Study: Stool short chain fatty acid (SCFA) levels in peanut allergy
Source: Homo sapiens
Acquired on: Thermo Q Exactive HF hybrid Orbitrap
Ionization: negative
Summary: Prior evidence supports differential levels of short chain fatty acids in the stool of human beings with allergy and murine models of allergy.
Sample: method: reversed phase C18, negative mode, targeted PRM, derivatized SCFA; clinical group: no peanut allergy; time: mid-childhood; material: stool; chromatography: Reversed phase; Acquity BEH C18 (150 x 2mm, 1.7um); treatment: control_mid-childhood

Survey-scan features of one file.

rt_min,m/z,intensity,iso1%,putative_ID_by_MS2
4.07,377.8444,9.1e4,-,
4.07,218.8537,7.5e4,-,
4.07,187.9414,7.1e4,-,
4.07,196.9215,6.7e4,-,
4.07,182.8995,6.4e4,-,
4.07,355.8624,6.2e4,-,
4.07,311.8523,6.0e4,25,
4.07,174.9258,6.0e4,-,
4.07,250.8876,5.6e4,-,
4.07,174.8866,5.5e4,-,
4.07,340.8600,5.5e4,-,
4.07,221.9028,4.7e4,-,
4.07,342.8555,4.7e4,-,
4.07,323.8730,4.5e4,-,
4.07,320.8914,3.9e4,-,
4.07,339.9124,3.7e4,-,
4.07,379.8399,3.6e4,-,
4.07,333.8949,3.4e4,-,
4.07,201.9058,3.4e4,-,
4.07,367.9070,3.1e4,-,
4.07,379.8213,3.1e4,-,
4.07,357.8580,3.1e4,-,
4.08,262.9120,2.0e5,-,
4.08,197.9020,1.5e5,-,
4.08,322.8871,1.1e5,-,
4.08,348.8595,5.7e4,-,
4.08,390.8749,5.6e4,-,
4.08,416.8473,5.4e4,-,
4.08,356.8311,5.2e4,-,
4.08,350.8588,4.9e4,-,
4.08,445.8320,4.3e4,-,
4.08,320.8647,4.2e4,-,
4.08,181.9314,3.6e4,-,
4.08,265.9109,3.1e4,-,
4.09,239.9031,1.3e5,-,
4.09,197.9227,3.4e4,-,
4.09,488.8293,4.2e4,-,
4.09,209.9188,3.8e4,-,
4.10,324.8827,5.1e4,-,
4.10,257.9192,4.6e4,-,
4.11,396.8916,7.4e4,-,
4.11,331.9329,6.9e4,-,
4.11,253.9553,6.2e4,-,
4.11,225.8972,2.9e5,3,
4.11,371.9015,2.8e5,-,
4.11,241.8826,8.1e4,-,
4.11,232.9350,6.2e4,-,
4.11,281.9503,3.4e5,-,
4.11,275.9189,2.6e5,-,
4.11,215.8683,2.4e5,-,
4.11,209.9266,1.7e5,-,
4.11,217.8654,1.5e5,-,
4.11,207.8365,1.3e5,-,
4.11,205.8394,1.3e5,-,
4.11,257.9139,9.5e4,-,
4.11,215.0097,6.8e4,-,
4.11,235.9442,6.7e4,-,
4.11,291.8840,5.5e4,-,
4.11,335.8914,5.3e4,-,
4.11,199.8993,4.6e4,-,
4.11,189.8703,3.6e4,-,
4.11,224.9213,3.5e4,-,
4.12,232.0034,1.9e5,7,
4.12,353.8965,1.5e5,-,
4.12,247.9239,8.5e4,-,
4.12,237.9303,6.1e4,-,
4.12,252.9165,5.9e4,-,
4.12,421.8842,6.8e4,-,
4.12,208.9314,4.8e4,-,
4.13,303.9139,5.4e5,-,
4.13,285.9089,3.8e5,-,
4.13,458.8625,3.1e4,-,
4.14,227.8943,9.1e4,-,
4.14,359.8716,5.4e4,-,
4.14,297.9011,4.5e4,-,
4.15,365.8838,1.2e5,-,
4.15,236.9265,6.6e4,-,
4.15,187.8731,5.3e4,-,
4.15,209.8335,4.2e4,-,
4.15,301.9186,4.2e4,-,
4.15,275.8800,6.1e4,-,
4.15,164.9468,1.7e5,-,
4.15,349.9379,7.6e4,-,
4.15,343.9064,7.1e4,-,
4.15,271.9214,6.1e4,-,
4.15,254.9172,4.1e4,17,
4.15,427.8590,3.8e4,-,
4.16,325.9015,4.3e4,-,
4.16,361.8728,4.0e4,-,
4.16,219.8624,3.2e4,-,
4.17,337.8895,3.2e4,-,
4.19,375.8784,4.1e4,-,
4.19,265.8902,3.9e4,-,
4.19,433.8715,5.4e4,-,
4.19,226.9179,5.0e4,-,
4.21,215.0096,7.0e4,-,
4.21,233.9468,5.1e4,-,
4.22,170.9410,3.4e4,-,
4.22,171.0268,4.1e4,-,
4.24,186.9290,4.5e4,-,
4.25,154.9954,3.4e4,-,
4.26,191.9458,1.0e5,-,
4.26,170.9436,9.0e4,-,
4.26,266.9241,5.1e4,-,
4.26,248.9001,3.3e4,-,
4.28,197.9628,6.8e4,-,
4.29,164.9563,5.8e4,-,
4.30,205.9356,9.7e4,-,
4.30,224.9992,4.9e4,-,
4.32,234.9118,4.0e4,-,
4.33,386.1211,5.2e4,20,
4.34,178.9484,6.8e4,-,
4.34,205.9356,9.2e4,-,
4.35,157.0111,1.8e5,-,
4.37,238.9316,8.4e4,-,
4.41,496.2323,3.1e4,29,
4.47,175.9588,9.5e4,-,
4.47,218.9822,5.4e4,-,
4.47,215.0096,4.3e4,-,
4.47,248.9189,3.1e4,-,
4.49,289.0241,3.3e4,-,
4.50,172.9407,3.5e4,-,
4.53,205.9356,7.4e4,-,
4.63,238.9317,9.2e4,-,
4.65,180.9230,6.4e4,-,
4.65,342.0947,3.4e4,15,
4.68,215.0097,4.6e4,-,
4.69,441.0134,8.4e4,18,
4.71,158.9778,9.7e4,-,
4.71,238.9317,8.4e4,-,
4.72,210.0518,7.7e4,-,
4.77,215.0097,3.6e4,-,
4.77,229.9877,3.2e4,-,
4.79,180.9230,5.3e4,-,
4.79,205.9356,6.7e4,-,
4.80,194.9239,8.8e4,-,
4.84,440.2562,7.2e4,27,
4.86,205.9356,6.9e4,-,
4.86,215.0096,4.1e4,-,
4.90,238.9317,9.1e4,-,
4.91,337.1159,5.7e4,14,
4.96,180.9230,5.6e4,-,
5.00,215.0097,4.0e4,-,
5.00,158.9778,1.0e5,16,
5.01,238.9317,8.6e4,-,
5.04,191.9458,9.5e4,-,
5.05,194.9239,6.8e4,-,
5.06,180.9230,5.4e4,-,
5.10,180.9230,5.0e4,-,
5.16,331.0665,3.5e5,13,
5.16,399.0539,9.5e4,14,
5.16,360.9780,5.0e4,14,
5.16,180.9230,4.5e4,-,
5.17,263.0788,3.1e6,12,
5.17,408.0016,5.4e4,13,
5.17,393.0372,5.4e4,15,
5.17,326.0746,1.4e5,13,
5.18,299.0556,6.3e4,13,
5.18,264.0763,4.2e4,-,
5.18,359.9698,3.6e4,-,
5.18,475.9892,3.4e4,-,
5.18,321.0375,3.2e4,-,
5.21,191.9458,9.1e4,-,
5.21,180.9230,5.5e4,-,
5.21,205.9356,5.5e4,-,
5.21,215.0096,4.0e4,-,
5.23,194.9239,6.2e4,-,
5.25,197.9629,6.7e4,-,
5.29,205.9355,5.5e4,-,
5.29,197.9628,6.5e4,-,
5.30,205.9355,5.1e4,-,
5.33,197.9628,6.7e4,-,
5.35,359.1479,3.9e4,17,
5.35,205.9356,4.7e4,-,
5.38,205.9356,4.7e4,-,
5.38,197.9628,6.7e4,-,
5.40,238.9317,9.3e4,-,
5.40,205.9356,5.0e4,-,
5.44,205.9356,4.7e4,-,
5.47,224.0676,2.1e5,11,
5.48,205.9355,4.7e4,-,
5.51,194.9239,5.2e4,-,
5.52,276.9324,6.9e4,10,
5.52,158.9778,8.8e4,-,
5.52,181.0379,4.0e4,-,
5.52,277.9402,3.4e4,-,
5.52,180.0409,3.1e6,7,
5.52,243.0372,1.5e5,9,
5.52,216.0180,9.4e4,9,
5.53,248.0290,7.4e4,-,
5.53,205.9355,4.8e4,-,
5.53,278.9302,4.4e4,-,
5.56,238.0833,5.2e4,17,
5.58,252.0628,2.4e5,12,
5.58,320.0504,3.7e4,-,
5.63,205.9356,4.9e4,-,
5.63,191.9458,9.0e4,-,
5.67,197.0252,9.2e4,-,
5.67,295.9646,5.1e4,-,
5.67,172.9407,3.3e4,-,
5.67,205.9355,5.1e4,-,
5.67,178.8149,3.3e4,-,
5.69,197.1234,2.0e5,-,
5.69,238.9316,9.8e4,-,
5.70,232.9148,1.0e5,-,
5.70,197.1224,6.4e4,-,
5.72,293.9670,8.2e4,-,
5.72,279.0003,3.3e4,-,
5.72,299.0014,4.8e4,-,
5.72,295.0435,4.7e4,-,
5.72,260.0718,6.4e5,-,
5.72,409.9864,2.5e5,-,
5.72,206.9724,1.1e5,-,
5.72,158.9778,1.1e5,-,
5.72,431.1364,6.4e4,21,
5.72,331.9700,4.2e4,-,
5.73,197.0753,4.5e7,8,
5.73,233.0525,2.6e6,10,
5.73,198.0726,4.7e5,-,
5.73,243.0814,3.8e5,14,
5.73,190.9282,2.9e5,-,
5.73,265.0636,2.1e5,-,
5.73,311.0692,2.0e5,15,
5.73,395.1595,1.7e5,16,
5.73,151.0504,8.3e4,-,
5.73,294.9746,4.9e4,-,
5.73,234.0496,3.5e4,-,
5.73,298.9438,3.3e4,-,
5.73,196.0693,4.5e5,-,
5.73,198.9359,2.1e5,-,
5.73,341.9986,1.5e5,13,
5.73,196.0634,9.1e4,-,
5.73,154.0693,5.9e4,-,
5.73,291.9560,3.1e4,-,
5.74,196.0610,1.8e5,-,
5.74,392.1410,1.8e5,23,
5.74,262.0447,1.6e5,-,
5.74,153.0519,9.0e4,-,
5.74,170.9435,8.9e4,-,
5.74,428.1175,7.9e4,-,
5.74,194.0568,2.9e7,-,
5.74,152.0457,1.2e5,-,
5.74,178.0252,9.6e4,-,
5.74,178.9484,7.2e4,-,
5.74,261.0751,5.4e4,-,
5.75,230.0337,1.6e6,10,
5.75,258.0563,4.2e4,-,
5.75,153.0520,7.5e4,-,
5.75,285.0924,3.3e4,-,
5.75,295.9825,3.2e4,-,
5.76,195.0601,2.5e6,-,
5.76,175.9588,1.2e5,-,
5.76,338.9798,1.1e5,-,
5.76,389.1222,7.0e4,21,
5.76,287.1080,6.4e4,-,
5.76,205.9356,5.5e4,-,
5.76,225.0075,3.6e4,-,
5.76,406.9675,1.4e5,16,
5.76,284.0891,9.7e4,-,
5.76,206.0566,4.4e4,-,
5.76,199.0758,3.6e4,-,
5.77,257.0529,4.1e5,-,
5.77,240.0626,2.2e5,12,
5.77,330.0947,1.2e5,-,
5.77,233.0342,4.9e4,-,
5.77,172.9407,3.7e4,-,
5.77,170.9435,7.8e4,-,
5.77,157.0110,1.3e5,-,
5.78,308.0503,1.4e5,16,
5.78,192.9286,1.1e5,-,
5.78,191.9458,1.0e5,-,
5.80,220.0614,2.2e5,15,
5.80,197.0272,9.5e4,-,
5.80,266.0673,7.1e4,-,
5.80,190.9280,3.5e5,-,
5.80,164.9563,4.1e4,-,
5.80,256.0384,3.8e4,-,
5.81,290.9481,5.8e4,-,
5.81,215.0096,3.4e4,-,
5.82,165.0550,8.3e4,-,
5.82,233.0433,4.6e4,-,
5.82,292.9459,4.5e4,-,
5.82,401.1714,5.9e4,15,
5.82,211.0610,3.9e4,-,
5.83,170.9436,8.3e4,-,
5.88,288.0761,1.0e5,13,
5.89,252.0991,1.0e6,12,
5.89,315.0951,1.5e5,12,
5.89,320.0867,5.4e4,15,
5.90,180.9230,4.1e4,-,
5.95,341.0896,1.8e5,18,
5.95,387.0953,6.0e4,19,
5.97,441.1473,3.2e4,21,
5.98,293.1260,3.2e4,23,
6.01,205.9355,4.8e4,-,
6.07,194.9239,4.8e4,-,
6.10,233.9537,2.8e5,6,
6.10,266.0785,1.3e5,13,
6.11,205.9355,4.5e4,-,
6.12,353.1471,5.9e4,20,
6.15,154.0137,8.4e4,7,
6.18,419.0131,1.4e5,12,
6.18,406.0920,3.9e4,16,
6.18,321.1142,3.5e5,14,
6.18,389.1020,4.0e4,17,
6.21,205.9355,4.6e4,-,
6.23,257.0682,7.0e5,13,C12H9N4O3-
6.23,353.9591,4.3e4,-,
6.23,355.9569,3.3e4,-,
6.24,320.0639,3.8e4,15,
6.25,205.9356,4.1e4,-,
6.31,284.1416,3.8e4,-,
6.33,194.9239,4.9e4,-,
6.34,197.9628,6.4e4,-,
6.34,282.0735,6.0e4,12,
6.36,194.0566,5.0e4,-,
6.39,368.8901,3.3e4,-,
6.39,205.9355,4.2e4,-,
6.45,197.0755,6.0e4,-,
6.45,205.9355,4.3e4,-,
6.48,264.0628,1.4e5,11,
6.49,197.0755,5.6e4,-,
6.51,194.9238,4.7e4,-,
6.51,180.9230,3.4e4,-,
6.51,205.9355,4.1e4,-,
6.53,205.9356,4.0e4,-,
6.57,205.9355,4.2e4,-,
6.60,238.0833,1.3e5,11,
6.61,337.1159,3.8e4,14,
6.63,316.0941,1.7e5,17,
6.63,362.1000,1.6e5,18,
6.63,379.0901,6.7e4,15,
6.63,352.0711,3.4e4,15,
6.63,205.9355,4.2e4,-,
6.63,215.0096,3.2e4,-,
6.65,309.9637,5.3e4,-,
6.67,197.0755,4.8e4,-,
6.69,234.0521,7.6e4,12,
6.70,432.2371,4.5e4,27,
6.71,449.2275,4.8e4,21,
6.71,385.2238,3.1e4,-,
6.72,194.9239,4.8e4,-,
6.72,205.9355,4.4e4,-,
6.76,187.0971,1.3e5,13,
6.78,205.9356,4.2e4,-,
6.84,206.0570,8.9e4,9,
6.88,325.1177,3.3e4,-,
6.89,276.1000,9.9e5,9,
6.89,327.0974,2.8e5,17,
6.89,426.0148,2.7e5,11,
6.89,309.9951,1.0e5,-,
6.89,295.0285,4.1e4,-,
6.89,170.0977,3.7e4,-,
6.89,447.1553,3.7e4,-,
6.89,494.0023,3.4e4,-,
6.90,213.1038,6.4e7,10,
6.90,249.0809,4.2e6,10,
6.90,214.1010,6.4e5,8,
6.90,259.1098,5.2e5,13,
6.90,427.2161,4.2e5,20,
6.90,281.0918,2.8e5,14,
6.90,358.0272,1.7e5,17,
6.90,463.1932,1.6e5,22,
6.90,303.1362,8.3e4,-,
6.90,311.0720,5.6e4,-,
6.90,315.0298,5.5e4,-,
6.90,293.0307,3.6e4,-,
6.90,482.1282,3.4e4,-,
6.90,347.9983,4.9e4,-,
6.90,250.0717,3.7e4,-,
6.91,212.0978,1.7e6,-,
6.91,248.0747,1.1e5,-,
6.91,164.9468,9.4e4,-,
6.91,311.9930,7.4e4,-,
6.91,311.0030,5.3e4,-,
6.91,250.0782,5.1e4,-,
6.91,172.9407,3.4e4,-,
6.92,205.9356,5.1e4,-,
6.92,181.9759,4.9e4,-,
6.93,157.0111,1.0e5,-,
6.93,158.9778,9.5e4,-,
6.94,209.0698,2.2e5,8,
6.94,154.9734,1.2e5,-,
6.94,422.1849,1.0e5,22,
6.94,170.9436,8.5e4,-,
6.94,276.0603,7.7e4,-,
6.94,458.1616,5.8e4,-,
6.94,208.0725,2.0e7,10,
6.94,244.0495,1.3e6,10,
6.94,254.0784,1.2e5,11,
6.94,420.9834,1.0e5,-,
6.94,238.9316,8.2e4,-,
6.94,352.9957,6.5e4,-,
6.94,417.1535,5.3e4,-,
6.95,197.0756,5.0e4,-,
6.96,322.0660,9.0e4,11,
6.96,271.0688,3.5e5,-,
6.96,198.9360,1.6e5,-,
6.96,453.1303,3.8e4,-,
6.97,306.9615,4.9e4,-,
